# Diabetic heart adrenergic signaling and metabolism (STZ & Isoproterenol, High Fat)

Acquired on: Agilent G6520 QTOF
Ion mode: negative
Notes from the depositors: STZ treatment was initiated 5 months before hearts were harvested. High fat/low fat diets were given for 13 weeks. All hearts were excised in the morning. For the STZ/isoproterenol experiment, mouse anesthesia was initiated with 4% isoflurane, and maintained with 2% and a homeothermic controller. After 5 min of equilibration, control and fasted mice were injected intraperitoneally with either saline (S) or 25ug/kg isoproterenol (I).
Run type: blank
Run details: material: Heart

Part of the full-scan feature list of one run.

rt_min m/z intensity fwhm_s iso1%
7.23 750.884 1.7e3 11 -
7.23 1057.768 1.6e3 8 -
7.23 888.825 1.6e3 9 -
7.23 938.864 1.5e3 16 -
7.23 606.901 1.5e3 10 -
7.23 775.862 1.5e3 7 -
7.23 682.933 1.4e3 19 -
7.25 206.000 3.3e3 99 -
7.25 789.586 2.5e3 77 -
7.25 1046.721 1.8e3 10 -
7.25 471.013 1.7e3 29 -
7.25 1070.713 1.6e3 24 -
7.25 1092.738 1.5e3 10 -
7.25 769.843 1.5e3 12 -
7.26 820.919 4.6e3 15 -
7.26 672.917 4.0e3 41 -
7.26 306.013 4.0e3 117 -
7.26 792.826 2.1e3 17 -
7.26 740.879 2.1e3 12 -
7.26 845.876 2.0e3 14 -
7.26 770.850 1.7e3 25 -
7.26 918.800 1.7e3 9 -
7.26 1004.766 1.6e3 28 -
7.26 1098.731 1.5e3 10 -
7.26 894.825 1.5e3 9 -
7.28 884.910 5.5e3 49 -
7.28 926.883 3.7e3 19 -
7.28 869.846 2.1e3 11 -
7.28 886.841 2.1e3 30 -
7.28 1138.784 2.0e3 16 -
7.28 847.840 1.8e3 16 -
7.28 627.912 1.8e3 12 -
7.28 857.830 1.5e3 5 -
7.28 821.903 1.5e3 6 -
7.28 1120.768 1.4e3 9 -
7.30 470.013 5.1e3 110 -
7.30 950.858 4.5e3 23 -
7.30 774.879 2.7e3 48 -
7.30 798.867 2.5e3 14 -
7.30 780.867 2.0e3 13 -
7.30 986.785 1.6e3 11 -
7.30 975.786 1.6e3 5 -
7.30 1030.750 1.5e3 6 -
7.30 528.936 1.5e3 9 -
7.30 912.789 1.5e3 9 -
7.30 1128.705 1.4e3 10 -
7.30 944.828 1.4e3 7 -
7.31 657.961 3.2e3 27 -
7.31 902.893 2.7e3 6 -
7.31 1014.807 2.2e3 16 -
7.31 991.856 2.0e3 14 -
7.31 856.858 1.8e3 7 -
7.31 741.878 1.8e3 11 -
7.31 1015.783 1.8e3 7 -
7.31 876.815 1.6e3 13 -
7.31 1033.786 1.6e3 9 -
7.31 1110.707 1.5e3 10 -
7.31 1096.787 1.5e3 11 -
7.31 1048.810 1.5e3 11 -
7.31 864.812 1.4e3 16 -
7.31 673.910 1.4e3 10 -
7.31 1027.762 1.4e3 12 -
7.33 681.914 3.0e3 18 -
7.33 634.907 2.3e3 54 -
7.33 828.818 1.9e3 9 -
7.33 818.831 1.8e3 19 -
7.33 821.886 1.7e3 9 -
7.33 616.964 1.6e3 13 -
7.33 1104.726 1.6e3 10 -
7.33 945.784 1.5e3 17 -
7.33 1122.717 1.5e3 8 -
7.33 861.873 1.4e3 7 -
7.33 859.815 1.4e3 6 -
7.34 754.895 2.6e3 10 -
7.34 1032.821 2.4e3 10 -
7.34 471.008 1.6e3 9 -
7.34 534.878 1.5e3 14 -
7.34 640.877 1.5e3 15 -
7.34 628.849 1.5e3 14 -
7.34 248.974 1.4e3 29 -
7.36 552.012 4.0e3 55 -
7.36 552.924 3.0e3 46 -
7.36 966.880 2.9e3 14 -
7.36 658.885 2.5e3 58 -
7.36 909.836 1.9e3 20 -
7.36 647.877 1.8e3 24 -
7.36 980.756 1.6e3 13 -
7.36 1028.720 1.5e3 15 -
7.36 1024.785 1.5e3 11 -
7.36 518.939 1.5e3 17 -
7.36 652.860 1.4e3 10 -
7.36 618.896 1.4e3 17 -
7.36 897.821 1.4e3 11 -
7.38 932.829 2.9e3 13 -
7.38 804.842 2.4e3 16 -
7.38 1016.739 1.8e3 8 -
7.38 1072.794 1.6e3 14 -
7.38 976.756 1.6e3 8 -
7.38 839.825 1.6e3 21 -
7.38 1004.742 1.6e3 12 -
7.38 756.872 1.4e3 8 -
7.39 884.891 4.5e3 25 -
7.39 681.901 2.8e3 21 -
7.39 827.858 2.4e3 25 -
7.39 698.876 2.4e3 12 -
7.39 176.031 2.0e3 19 -
7.39 818.560 1.8e3 7 -
7.39 1057.761 1.5e3 4 -
7.39 392.275 1.5e3 5 -
7.39 823.846 1.4e3 8 -
7.39 1000.760 1.4e3 8 -
7.39 765.851 1.4e3 14 -
7.39 758.838 1.4e3 17 -
7.41 648.879 2.4e3 37 -
7.41 845.865 2.0e3 5 -
7.41 779.894 1.8e3 8 -
7.41 1022.747 1.7e3 7 -
7.41 624.876 1.5e3 7 -
7.41 775.845 1.4e3 6 -
7.41 1186.698 1.4e3 10 -
7.43 836.831 2.2e3 11 -
7.43 822.856 2.1e3 40 -
7.43 885.863 1.8e3 11 -
7.43 788.836 1.7e3 11 -
7.43 717.864 1.6e3 26 -
7.43 706.851 1.5e3 4 -
7.43 1028.736 1.4e3 14 -
7.43 1074.737 1.4e3 19 -
7.44 615.946 3.2e3 15 -
7.44 599.928 2.9e3 18 -
7.44 657.944 2.9e3 8 -
7.44 803.884 2.3e3 13 -
7.44 774.861 2.1e3 4 -
7.44 1080.750 1.8e3 15 -
7.44 862.829 1.7e3 4 -
7.44 934.773 1.6e3 10 -
7.44 870.806 1.6e3 17 -
7.44 922.775 1.6e3 18 -
7.44 835.821 1.5e3 8 -
7.44 944.808 1.4e3 8 -
7.44 900.802 1.4e3 9 -
7.46 820.903 4.7e3 7 -
7.46 714.911 4.2e3 22 -
7.46 709.902 3.2e3 28 -
7.46 860.888 3.2e3 28 -
7.46 902.858 2.7e3 8 -
7.46 932.818 2.5e3 16 -
7.46 674.894 2.1e3 20 -
7.46 898.778 1.9e3 17 -
7.46 815.838 1.6e3 10 -
7.46 847.814 1.6e3 9 -
7.46 1092.716 1.5e3 8 -
7.46 888.798 1.5e3 12 -
7.46 1040.715 1.5e3 14 -
7.46 1070.695 1.4e3 15 -
7.46 534.883 1.4e3 6 -
7.46 970.775 1.4e3 18 -
7.46 1096.757 1.4e3 14 -
7.48 796.891 2.7e3 16 -
7.48 633.992 2.6e3 17 -
7.48 634.903 2.4e3 19 -
7.48 698.865 2.4e3 8 -
7.48 782.842 1.6e3 15 -
7.48 794.836 1.5e3 12 -
7.48 572.893 1.5e3 8 -
7.48 897.806 1.4e3 6 -
7.49 697.924 2.4e3 12 -
7.49 682.847 2.0e3 21 -
7.49 845.848 2.0e3 6 -
7.49 818.578 1.9e3 5 -
7.49 338.924 1.8e3 4 -
7.49 910.779 1.8e3 7 -
7.49 878.864 1.7e3 14 -
7.49 968.777 1.7e3 18 -
7.49 962.788 1.7e3 24 -
7.49 841.933 1.6e3 18 -
7.49 975.763 1.6e3 9 -
7.49 791.840 1.5e3 5 -
7.49 815.824 1.5e3 13 -
7.51 820.879 4.2e3 6 -
7.51 820.963 3.3e3 6 -
7.51 902.878 2.8e3 11 -
7.51 362.887 2.1e3 15 -
7.51 705.870 1.9e3 10 -
7.51 828.810 1.9e3 9 -
7.51 712.869 1.8e3 11 -
7.51 640.858 1.8e3 11 -
7.51 992.743 1.8e3 12 -
7.51 894.776 1.6e3 12 -
7.51 852.809 1.5e3 10 -
7.51 1057.738 1.5e3 11 -
7.51 1024.757 1.4e3 4 -
7.51 1092.727 1.4e3 9 -
7.51 669.852 1.4e3 6 -
7.53 778.925 4.5e3 12 -
7.53 592.915 3.0e3 46 -
7.53 990.837 2.4e3 24 -
7.53 792.812 2.3e3 18 -
7.53 869.827 1.9e3 17 -
7.53 1014.787 1.8e3 19 -
7.53 746.827 1.8e3 7 -
7.53 830.559 1.7e3 42 -
7.53 586.908 1.6e3 9 -
7.54 804.824 2.4e3 35 -
7.54 904.808 2.0e3 10 -
7.54 1032.807 2.0e3 11 -
7.54 862.816 1.8e3 11 -
7.54 706.837 1.7e3 10 -
7.54 811.821 1.7e3 16 -
7.54 1000.748 1.6e3 13 -
7.54 741.860 1.6e3 18 -
7.56 639.910 2.5e3 31 -
7.56 846.786 2.2e3 29 -
7.56 730.843 2.1e3 8 -
7.56 682.842 2.0e3 7 -
7.56 1008.832 2.0e3 9 -
7.56 821.865 1.6e3 10 -
7.56 734.829 1.5e3 15 -
7.56 1086.683 1.4e3 8 -
7.58 820.896 4.3e3 7 -
7.58 774.851 2.4e3 17 -
7.58 928.791 1.8e3 16 -
7.58 856.824 1.8e3 13 -
7.58 918.792 1.5e3 22 -
7.58 939.765 1.4e3 11 -
7.59 716.882 2.5e3 23 -
7.59 722.839 2.5e3 25 -
7.59 779.877 1.7e3 13 -
7.59 845.925 1.6e3 5 -
7.59 775.833 1.6e3 21 -
7.59 939.746 1.5e3 10 -
7.59 840.790 1.4e3 10 -
7.59 1098.689 1.4e3 9 -
7.59 1028.698 1.4e3 9 -
7.59 1000.731 1.4e3 20 -
7.61 754.885 3.0e3 22 -
7.61 596.504 2.4e3 39 -
7.61 966.844 2.2e3 18 -
7.61 494.888 2.1e3 53 -
7.61 772.854 1.9e3 19 -
7.61 706.823 1.7e3 5 -
7.61 1045.698 1.6e3 10 -
7.61 983.960 1.6e3 9 -
7.61 835.812 1.4e3 7 -
7.63 200.044 5.6e3 58 -
7.63 860.865 2.9e3 17 -
7.63 722.855 2.7e3 29 -
7.63 668.876 2.1e3 10 -
7.63 760.844 1.7e3 25 -
7.63 944.765 1.5e3 8 -
7.63 636.857 1.5e3 6 -
7.63 688.860 1.4e3 14 -
7.64 658.880 3.2e3 19 -
7.64 740.860 2.2e3 10 -
7.64 697.909 2.0e3 11 -
7.64 904.793 1.7e3 12 -
7.64 307.011 1.4e3 9 -
7.66 410.889 4.5e3 103 -
7.66 615.936 2.6e3 25 -
7.66 874.778 1.9e3 17 -
7.66 1022.690 1.4e3 5 -
7.68 796.876 2.7e3 13 -
7.68 599.915 2.0e3 6 -
7.68 838.819 1.7e3 12 -
7.68 368.880 1.7e3 18 -
7.68 460.911 1.7e3 13 -
7.68 536.485 1.6e3 19 -
7.68 864.770 1.5e3 26 -
7.68 885.833 1.4e3 10 -
7.69 850.820 2.3e3 20 -
7.69 788.819 2.3e3 9 -
7.69 868.583 2.2e3 32 -
7.69 690.960 2.1e3 83 -
7.69 1058.688 1.4e3 10 -
7.71 492.890 5.4e3 19 -
7.71 575.461 3.5e3 44 -
7.71 674.883 2.4e3 16 -
7.71 880.814 2.0e3 6 -
7.71 604.839 1.9e3 23 -
7.71 886.784 1.9e3 30 -
7.71 984.833 1.7e3 23 -
7.71 952.738 1.7e3 14 -
7.71 664.843 1.5e3 11 -
7.71 938.783 1.5e3 8 -
7.73 878.838 2.0e3 11 -
7.73 634.010 2.0e3 45 -
7.73 812.809 1.7e3 13 -
7.73 856.802 1.7e3 16 -
7.73 894.762 1.6e3 15 -
7.73 1010.734 1.5e3 17 -
7.73 557.943 1.5e3 18 -
7.73 776.789 1.5e3 23 -
7.73 751.838 1.4e3 18 -
7.73 616.404 1.4e3 21 -
7.73 624.852 1.4e3 12 -
7.74 510.004 2.4e3 13 -
7.74 862.806 2.2e3 20 -
7.74 828.791 1.9e3 14 -
7.74 942.817 1.8e3 16 -
7.74 1032.776 1.8e3 7 -
7.74 898.744 1.7e3 15 -
7.74 623.876 1.6e3 11 -
7.74 1014.761 1.6e3 10 -
7.74 628.831 1.5e3 21 -
7.74 854.806 1.5e3 15 -
7.74 784.803 1.4e3 17 -
7.76 552.012 3.2e3 50 -
7.76 634.892 2.5e3 12 -
7.76 764.836 2.3e3 38 -
7.76 798.843 2.2e3 9 -
7.76 870.786 1.7e3 9 -
7.76 758.824 1.5e3 13 -
7.76 1112.953 1.5e3 18 -
7.76 916.756 1.5e3 17 -
7.78 672.908 4.8e3 70 -
7.78 802.896 4.3e3 12 -
7.78 902.847 2.8e3 14 -
7.78 658.873 2.4e3 8 -
7.78 690.871 2.4e3 39 -
7.78 710.819 1.8e3 29 -
7.78 990.799 1.8e3 12 -
7.78 1008.798 1.7e3 7 -
7.78 739.879 1.7e3 10 -
7.78 412.886 1.7e3 66 -
7.78 918.771 1.6e3 7 -
7.78 909.825 1.5e3 11 -
7.78 434.849 1.5e3 57 -
7.79 763.863 1.7e3 14 -
7.79 787.832 1.7e3 7 -
7.79 705.858 1.6e3 26 -
7.79 676.854 1.5e3 23 -
7.79 647.875 1.4e3 13 -
7.79 734.818 1.4e3 16 -
7.81 450.879 2.6e3 19 -
7.81 721.882 2.1e3 15 -
7.83 716.880 2.3e3 7 -
7.83 682.835 2.2e3 21 -
7.83 584.909 1.9e3 10 -
7.83 792.796 1.8e3 9 -
7.83 369.968 1.7e3 10 -
7.83 932.789 1.6e3 8 -
7.83 669.850 1.5e3 6 -
7.84 552.919 4.3e3 42 -
7.84 756.847 2.0e3 21 -
7.84 640.848 1.9e3 15 -
7.84 910.760 1.6e3 18 -
7.84 1022.654 1.6e3 20 -
7.84 718.828 1.5e3 15 -
7.84 509.924 1.4e3 15 -
7.86 176.006 2.5e3 21 -
7.86 716.861 2.4e3 22 -
7.86 616.870 2.3e3 13 -
7.86 764.825 1.9e3 8 -
7.86 238.955 1.8e3 34 -
7.86 974.760 1.7e3 10 -
7.86 745.867 1.6e3 6 -
7.86 1028.687 1.5e3 7 -
7.88 754.883 2.9e3 10 -
7.88 860.847 2.7e3 28 -
7.88 698.856 2.4e3 11 -
7.88 966.823 1.8e3 13 -
7.88 664.838 1.4e3 9 -
7.88 647.856 1.4e3 11 -
7.88 779.854 1.4e3 11 -
7.89 696.931 5.5e3 27 -
7.89 428.916 2.8e3 171 -
7.89 330.974 1.7e3 26 -
7.89 741.830 1.4e3 6 -
7.89 816.785 1.4e3 6 -
7.91 714.898 3.7e3 12 -
7.91 774.837 1.9e3 15 -
7.91 568.864 1.9e3 9 -
7.91 600.834 1.9e3 31 -
7.91 748.819 1.8e3 12 -
7.91 599.914 1.6e3 11 -
7.91 504.837 1.4e3 8 -
7.91 470.843 1.4e3 12 -
7.91 898.721 1.4e3 14 -
7.93 709.907 2.5e3 17 -
7.93 730.846 2.3e3 18 -
7.93 918.785 1.8e3 15 -
7.93 880.800 1.8e3 13 -
7.93 904.779 1.7e3 20 -
7.93 732.822 1.7e3 17 -
7.93 729.850 1.6e3 21 -
7.93 942.798 1.6e3 5 -
7.93 869.579 1.5e3 9 -
7.93 1058.646 1.5e3 14 -
7.93 854.792 1.4e3 6 -
7.93 770.802 1.4e3 9 -
7.93 330.887 1.4e3 22 -
7.93 992.701 1.4e3 12 -
7.94 584.920 1.7e3 9 -
7.94 952.727 1.5e3 7 -
7.94 283.251 1.5e3 26 -
7.94 874.760 1.5e3 17 -
7.94 983.962 1.4e3 18 -
7.96 198.964 4.4e3 130 -
7.96 740.849 2.4e3 25 -
7.96 346.915 2.2e3 108 -
